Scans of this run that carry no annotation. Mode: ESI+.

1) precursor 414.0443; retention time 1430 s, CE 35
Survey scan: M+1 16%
395.8654 [15%], 377.9480 [2%], 324.0041 [100%], 294.0907 [17%]

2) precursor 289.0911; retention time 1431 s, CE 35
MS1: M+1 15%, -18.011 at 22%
280.1292 [14%], 271.0496 [100%], 261.0720 [8%], 252.9323 [25%], 247.1588 [4%], 242.9566 [11%], 240.9377 [10%], 235.0287 [11%], 229.0543 [6%], 223.0422 [9%], 208.1333 [4%], 199.0894 [6%], 189.1077 [5%], 183.1972 [5%], 180.9376 [5%], 162.9234 [4%], 145.0149 [11%], 126.9690 [29%]

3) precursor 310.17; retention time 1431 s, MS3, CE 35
292.1470 [100%], 282.1646 [18%], 264.2228 [23%], 178.0666 [7%], 165.9767 [16%], 120.0192 [4%]

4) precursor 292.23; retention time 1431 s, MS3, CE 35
274.0323 [20%], 264.2247 [9%], 246.1973 [19%], 244.0603 [13%], 232.3156 [2%], 228.3694 [13%], 192.1359 [100%], 154.4921 [2%], 130.0369 [3%], 120.0478 [42%], 117.1160 [4%]

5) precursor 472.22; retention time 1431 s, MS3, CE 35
454.2470 [36%], 436.2605 [17%], 418.2038 [3%], 406.2523 [20%], 310.1421 [100%], 292.1541 [21%], 264.1802 [3%], 244.2092 [3%], 166.0590 [5%]

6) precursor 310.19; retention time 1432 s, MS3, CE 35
292.2815 [100%], 282.1392 [20%], 264.2401 [36%], 244.3000 [3%], 232.1576 [9%], 178.0898 [5%], 166.0448 [14%], 132.1637 [4%]

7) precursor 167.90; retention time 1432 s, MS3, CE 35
149.9877 [41%], 139.9115 [3%], 137.9596 [20%], 126.9420 [8%], 125.9796 [80%], 124.5528 [3%], 122.1953 [4%], 110.0054 [100%], 98.8410 [3%], 97.9753 [5%], 68.9021 [2%]

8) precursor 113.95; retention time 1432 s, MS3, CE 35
95.8961 [100%]

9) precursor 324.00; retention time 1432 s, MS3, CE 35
305.9925 [48%], 287.8929 [100%], 270.0581 [15%], 269.4420 [5%], 263.8824 [2%], 257.8029 [7%], 252.0803 [9%], 246.9354 [3%], 239.9372 [6%], 233.9735 [76%], 227.8922 [4%], 216.0517 [4%], 203.7938 [8%], 197.8449 [2%], 195.8990 [4%], 185.8953 [9%]

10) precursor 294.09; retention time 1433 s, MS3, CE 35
276.0277 [100%], 257.9851 [5%], 245.9543 [2%], 240.0044 [5%], 234.1019 [20%], 197.9248 [3%], 174.0529 [4%]

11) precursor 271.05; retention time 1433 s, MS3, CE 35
252.9646 [100%], 243.0423 [6%], 235.0956 [26%], 229.2059 [33%], 225.2428 [16%], 215.4599 [6%], 210.9507 [25%], 207.0150 [9%], 193.1940 [8%], 177.1263 [10%], 165.3899 [6%], 147.1893 [10%], 142.9859 [9%], 127.0318 [21%], 125.0208 [5%], 113.0550 [5%], 108.8183 [8%], 96.8957 [9%]

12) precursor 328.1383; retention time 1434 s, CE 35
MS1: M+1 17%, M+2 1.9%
310.1391 [100%], 292.2219 [3%]

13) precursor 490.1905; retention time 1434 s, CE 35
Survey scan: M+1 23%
472.1992 [100%], 454.3043 [4%], 310.2300 [8%]

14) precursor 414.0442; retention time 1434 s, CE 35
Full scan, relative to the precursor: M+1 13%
396.0141 [20%], 395.2178 [6%], 378.1205 [3%], 377.1566 [2%], 324.0526 [100%], 306.0748 [3%], 294.0877 [16%]

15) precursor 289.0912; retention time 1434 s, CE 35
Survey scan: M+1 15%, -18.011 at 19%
280.8338 [4%], 279.9766 [21%], 271.0681 [100%], 253.0874 [22%], 243.0952 [9%], 241.0616 [4%], 235.0545 [5%], 228.9653 [4%], 225.1413 [7%], 222.8288 [8%], 210.9612 [8%], 208.1280 [4%], 199.9987 [4%], 199.2209 [4%], 186.8888 [5%], 168.9744 [6%], 144.8826 [11%], 126.9803 [37%]

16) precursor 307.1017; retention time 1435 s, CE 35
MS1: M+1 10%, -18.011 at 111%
289.0092 [100%], 279.0643 [6%], 277.0400 [3%], 271.0444 [31%], 260.9615 [17%], 253.0256 [9%], 242.9767 [4%], 235.0403 [5%], 233.2000 [3%], 229.0051 [8%], 224.9065 [5%], 210.9759 [5%], 205.1087 [3%], 199.0314 [5%], 181.0833 [3%], 162.9296 [8%], 144.9657 [26%], 127.0506 [5%]

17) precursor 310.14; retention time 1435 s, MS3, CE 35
292.1532 [100%], 282.1606 [19%], 264.1949 [23%], 178.1007 [7%], 166.0190 [17%], 119.9712 [3%]

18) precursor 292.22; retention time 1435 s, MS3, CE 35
274.1489 [17%], 264.1871 [7%], 256.0498 [3%], 246.1500 [18%], 244.0720 [24%], 231.9178 [3%], 227.9496 [8%], 210.2907 [2%], 200.3349 [7%], 192.0983 [100%], 182.2550 [4%], 176.0968 [3%], 166.1101 [11%], 165.4604 [4%], 163.7268 [4%], 144.1164 [9%], 120.0368 [35%]

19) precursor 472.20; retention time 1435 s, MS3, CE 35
454.2665 [40%], 444.2483 [2%], 436.2793 [15%], 418.2379 [4%], 406.2594 [18%], 400.1613 [2%], 310.0949 [100%], 292.1774 [23%], 264.1871 [3%], 244.2217 [4%], 166.0547 [3%]

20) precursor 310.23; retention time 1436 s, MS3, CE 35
292.1607 [100%], 282.1824 [25%], 264.1157 [23%], 244.0939 [3%], 207.9032 [2%], 178.1082 [8%], 165.9862 [17%], 120.0590 [4%]

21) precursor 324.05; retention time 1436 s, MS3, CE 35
306.0554 [45%], 287.9571 [100%], 269.8879 [17%], 258.1924 [5%], 257.5759 [10%], 251.9927 [11%], 246.9484 [4%], 245.8190 [3%], 240.0961 [15%], 233.9248 [53%], 215.8057 [4%], 186.0501 [7%]

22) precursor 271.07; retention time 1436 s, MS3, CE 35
253.1336 [100%], 243.4216 [9%], 234.7582 [12%], 228.9854 [6%], 225.0890 [25%], 223.2670 [15%], 215.2751 [9%], 211.1991 [7%], 208.8757 [7%], 198.9326 [9%], 192.9182 [9%], 185.0765 [5%], 175.1932 [9%], 163.0107 [4%], 144.9571 [22%], 127.0453 [24%], 108.8560 [12%], 98.9077 [6%]

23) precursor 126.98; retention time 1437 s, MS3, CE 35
109.0067 [27%], 98.9831 [100%], 81.0009 [32%]

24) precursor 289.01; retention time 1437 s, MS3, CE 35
271.0253 [100%], 259.8640 [12%], 259.0529 [23%], 253.1078 [27%], 243.1759 [45%], 241.1992 [20%], 229.0753 [22%], 224.7071 [12%], 214.8614 [24%], 205.1783 [41%], 193.2278 [14%], 191.3301 [11%], 189.0084 [13%], 183.3215 [20%], 165.0269 [21%], 157.0260 [17%], 150.9456 [15%], 127.0991 [12%]

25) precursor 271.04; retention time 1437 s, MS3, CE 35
253.1298 [100%], 224.9538 [96%], 213.0819 [28%], 211.0543 [12%], 189.2269 [28%], 178.7961 [16%], 160.9164 [17%], 157.2978 [23%], 139.1985 [11%], 127.0530 [25%]

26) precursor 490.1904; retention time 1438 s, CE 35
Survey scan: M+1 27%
472.1744 [100%], 454.1693 [5%], 310.1974 [8%]

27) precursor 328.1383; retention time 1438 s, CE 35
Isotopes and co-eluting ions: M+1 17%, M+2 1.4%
311.0993 [100%], 293.1330 [3%]

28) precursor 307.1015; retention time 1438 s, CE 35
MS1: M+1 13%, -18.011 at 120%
288.9597 [100%], 270.9691 [41%], 261.1033 [10%], 259.0484 [5%], 252.9421 [5%], 247.1776 [9%], 243.0743 [13%], 240.9086 [9%], 228.9722 [6%], 224.9713 [7%], 222.8334 [4%], 217.1140 [4%], 203.0907 [3%], 199.1949 [6%], 162.8379 [10%], 145.0213 [21%], 127.0267 [9%], 96.9336 [3%]

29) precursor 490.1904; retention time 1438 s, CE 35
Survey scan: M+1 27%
473.2027 [100%], 472.2405 [27%], 455.3575 [3%], 454.4202 [2%], 311.2061 [6%], 310.1054 [3%]

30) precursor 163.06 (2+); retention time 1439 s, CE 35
144.9228 [100%], 134.8398 [11%], 127.0272 [8%], 126.4243 [2%], 116.9671 [71%], 114.8449 [6%], 108.9892 [2%], 106.9670 [4%], 102.8316 [3%], 98.9823 [2%], 97.0247 [4%]

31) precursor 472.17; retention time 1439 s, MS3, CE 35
454.1547 [35%], 436.1928 [20%], 426.4692 [2%], 418.1885 [3%], 406.2042 [21%], 310.2662 [100%], 292.1412 [25%], 264.2805 [2%], 244.1474 [3%], 166.1178 [2%]

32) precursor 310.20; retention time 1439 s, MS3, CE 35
292.1272 [100%], 282.1989 [32%], 264.1641 [32%], 208.0927 [3%], 177.9678 [8%], 165.9662 [10%], 131.0264 [2%], 119.8529 [12%]

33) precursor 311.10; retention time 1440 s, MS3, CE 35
293.2858 [100%], 292.6647 [7%], 283.1232 [13%], 282.4077 [3%], 265.1777 [17%], 264.2163 [2%], 179.1185 [4%], 178.1604 [3%], 167.0315 [10%], 166.0157 [5%]

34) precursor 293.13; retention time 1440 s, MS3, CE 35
275.2978 [8%], 265.0756 [11%], 263.2029 [4%], 257.4895 [15%], 247.1427 [42%], 245.0854 [8%], 229.1453 [3%], 199.4149 [3%], 193.0949 [100%], 192.1240 [37%], 167.9651 [3%], 166.8850 [8%], 144.1312 [9%], 119.8290 [26%]

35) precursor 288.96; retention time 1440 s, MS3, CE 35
271.0985 [100%], 270.2968 [8%], 261.1445 [52%], 253.3409 [15%], 245.0313 [29%], 241.1836 [8%], 215.2750 [21%], 211.0382 [7%], 193.0459 [23%], 191.1656 [14%], 164.8285 [5%], 163.2343 [23%], 151.0750 [5%], 144.8461 [8%]

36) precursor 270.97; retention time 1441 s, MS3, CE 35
252.8215 [100%], 243.0888 [35%], 235.0087 [37%], 224.8710 [57%], 222.7387 [23%], 213.1355 [22%], 211.4173 [68%], 205.1182 [28%], 192.6624 [10%], 182.9661 [45%], 171.0863 [6%], 147.1334 [20%], 144.9938 [12%], 126.9658 [67%], 98.6907 [19%]

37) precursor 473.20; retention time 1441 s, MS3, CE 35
455.2894 [58%], 445.5173 [4%], 444.8551 [4%], 437.1796 [26%], 427.2506 [4%], 419.2627 [5%], 407.2661 [29%], 406.1531 [2%], 311.2220 [100%], 310.1464 [47%], 293.1465 [25%], 292.1049 [15%], 244.9894 [2%], 213.0556 [2%], 205.0987 [3%], 179.2526 [4%], 167.1053 [8%], 166.1613 [3%]

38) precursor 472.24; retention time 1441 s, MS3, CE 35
455.1536 [4%], 454.2444 [67%], 437.3201 [2%], 436.1620 [25%], 418.1180 [15%], 406.2062 [35%], 400.2130 [4%], 370.2870 [3%], 310.1032 [100%], 292.2365 [40%], 264.0658 [3%], 165.9597 [3%]

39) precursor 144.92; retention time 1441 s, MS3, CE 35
127.0198 [100%], 117.2079 [10%], 108.8833 [7%], 98.9387 [25%], 96.9614 [22%], 84.9849 [40%], 83.0805 [4%]

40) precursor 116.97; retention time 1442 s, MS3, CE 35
98.9208 [100%], 97.1653 [2%], 87.0106 [3%], 81.1906 [4%], 72.6677 [4%], 68.9041 [26%]

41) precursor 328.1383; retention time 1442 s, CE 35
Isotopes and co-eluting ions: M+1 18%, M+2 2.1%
311.1534 [100%], 310.3372 [10%], 293.2191 [3%]

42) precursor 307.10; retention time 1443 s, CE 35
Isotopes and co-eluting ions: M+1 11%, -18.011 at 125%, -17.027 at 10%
290.3260 [5%], 289.0572 [100%], 279.0700 [16%], 271.0697 [28%], 262.2399 [4%], 261.1584 [11%], 259.1014 [4%], 253.0753 [4%], 247.0660 [6%], 243.1876 [8%], 241.0546 [5%], 231.0833 [5%], 229.1201 [16%], 198.9220 [12%], 189.0439 [5%], 181.0409 [5%], 162.9506 [12%], 126.9335 [5%]

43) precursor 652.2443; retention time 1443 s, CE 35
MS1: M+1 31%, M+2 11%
634.2222 [100%], 616.3010 [17%], 598.2818 [5%], 490.2054 [9%], 472.3066 [19%], 310.2206 [6%], 292.1902 [5%]

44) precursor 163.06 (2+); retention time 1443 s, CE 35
144.8991 [100%], 134.8910 [14%], 126.9593 [15%], 116.8489 [64%], 114.9623 [6%], 106.9528 [6%], 102.8895 [4%], 99.0257 [4%], 96.9062 [8%]

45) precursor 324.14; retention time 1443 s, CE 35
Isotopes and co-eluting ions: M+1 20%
306.2377 [48%], 288.1665 [38%], 278.1534 [9%], 276.1382 [8%], 270.1163 [5%], 268.1581 [100%], 264.2216 [9%], 262.1658 [10%], 260.2098 [4%], 250.1824 [26%], 246.1077 [24%], 244.1203 [21%], 234.1997 [15%], 232.0725 [5%], 224.1086 [7%], 218.2174 [5%], 204.0209 [4%], 202.1640 [6%]

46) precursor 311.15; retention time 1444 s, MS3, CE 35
293.1331 [100%], 283.1360 [17%], 265.2188 [18%], 264.3484 [3%], 179.1099 [3%], 177.9583 [2%], 167.0604 [9%], 166.0669 [8%]

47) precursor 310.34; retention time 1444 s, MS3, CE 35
293.2574 [100%], 292.1340 [44%], 283.2019 [11%], 282.1336 [9%], 265.2183 [16%], 264.2824 [16%], 245.0616 [2%], 179.1834 [5%], 178.2070 [4%], 167.0294 [9%], 166.0626 [12%], 132.1189 [4%], 121.0037 [3%], 120.0038 [5%]

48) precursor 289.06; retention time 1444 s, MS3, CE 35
271.0237 [100%], 261.1321 [21%], 253.2044 [10%], 247.2029 [10%], 243.0790 [16%], 240.9476 [33%], 225.0533 [7%], 222.9854 [13%], 217.0229 [9%], 205.2815 [7%], 181.1033 [8%], 177.1011 [12%], 173.0018 [22%], 169.1694 [7%], 145.0624 [19%], 135.0979 [8%], 126.9266 [29%], 117.1363 [7%]

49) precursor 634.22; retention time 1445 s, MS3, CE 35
616.2623 [79%], 610.8499 [2%], 598.2528 [27%], 580.2383 [6%], 568.2993 [13%], 550.2540 [6%], 472.2126 [100%], 454.2878 [16%], 436.2394 [7%], 406.2686 [3%], 328.2235 [4%], 310.2186 [30%], 292.1391 [14%], 274.2418 [6%], 244.1909 [3%]

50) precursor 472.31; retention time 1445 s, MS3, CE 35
454.1084 [19%], 444.1182 [4%], 436.1896 [2%], 412.1638 [5%], 406.1930 [5%], 388.7076 [2%], 334.1180 [4%], 310.2097 [100%], 292.2017 [29%], 166.1703 [4%], 152.3665 [3%]

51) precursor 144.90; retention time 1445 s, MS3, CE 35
126.9960 [100%], 108.9682 [15%], 100.9182 [3%], 98.8226 [16%], 96.9116 [15%], 86.7385 [7%], 84.9045 [28%], 82.9633 [3%], 70.8860 [10%], 56.8549 [4%]

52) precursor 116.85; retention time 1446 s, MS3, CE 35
98.8940 [100%], 72.9810 [5%], 69.0240 [11%]

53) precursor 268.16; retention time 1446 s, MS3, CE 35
252.2493 [7%], 212.1266 [100%], 184.1680 [3%]

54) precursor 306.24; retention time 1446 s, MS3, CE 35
288.1685 [100%], 278.1831 [9%], 276.4156 [6%], 264.2179 [9%], 262.2617 [26%], 260.0115 [19%], 247.0997 [7%], 246.2827 [25%], 245.6805 [7%], 244.0302 [12%], 242.0046 [5%], 240.1619 [4%], 234.2880 [6%], 232.1861 [19%], 218.1909 [8%], 215.1022 [5%], 191.2645 [9%], 177.9155 [4%]

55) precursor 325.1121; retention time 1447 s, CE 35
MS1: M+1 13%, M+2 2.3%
307.0419 [15%], 306.3537 [3%], 288.9012 [100%], 288.2575 [18%], 270.9764 [26%], 269.2141 [5%], 268.1761 [8%], 258.9266 [13%], 252.9354 [10%], 247.0798 [4%], 223.0810 [2%], 216.9694 [4%], 162.8190 [14%], 144.9214 [8%], 126.8881 [4%]

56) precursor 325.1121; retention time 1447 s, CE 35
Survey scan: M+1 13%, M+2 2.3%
316.8197 [3%], 308.1420 [31%], 289.9881 [100%], 289.2674 [13%], 282.2159 [3%], 280.0798 [4%], 271.9691 [24%], 269.2631 [9%], 268.1301 [4%], 260.0970 [11%], 253.9559 [14%], 248.0939 [8%], 241.9100 [3%], 236.2548 [3%], 163.9725 [7%], 162.9720 [5%], 145.9562 [5%], 145.1039 [4%]

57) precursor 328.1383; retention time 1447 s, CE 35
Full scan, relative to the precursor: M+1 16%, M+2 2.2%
311.1676 [100%], 293.1296 [2%]

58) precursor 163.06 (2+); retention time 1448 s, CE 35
144.8586 [100%], 134.8943 [13%], 126.9001 [15%], 116.9182 [67%], 114.8936 [6%], 102.9153 [2%], 98.9297 [3%], 96.9713 [6%], 84.9111 [3%]

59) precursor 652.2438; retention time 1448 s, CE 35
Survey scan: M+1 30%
634.3630 [100%], 633.5952 [5%], 616.2512 [22%], 598.2037 [4%], 568.0341 [3%], 490.2383 [7%], 472.2115 [21%], 454.2489 [3%], 328.2775 [2%], 310.1552 [4%]

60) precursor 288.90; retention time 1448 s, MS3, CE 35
271.1477 [98%], 261.1729 [7%], 259.3749 [9%], 253.0755 [100%], 246.3348 [22%], 245.3573 [21%], 243.3709 [33%], 241.1450 [12%], 223.0650 [28%], 211.0076 [15%], 203.1141 [22%], 189.0639 [29%], 181.1215 [6%], 172.8873 [16%], 163.0317 [23%], 157.1328 [11%], 126.9924 [27%], 117.0263 [8%]

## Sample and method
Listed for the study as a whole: food metagenome, blank sample
MS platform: LTQ-FT (Thermo Fisher Scientific)
Run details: organism: food metagenome; food: Honey
Dataset: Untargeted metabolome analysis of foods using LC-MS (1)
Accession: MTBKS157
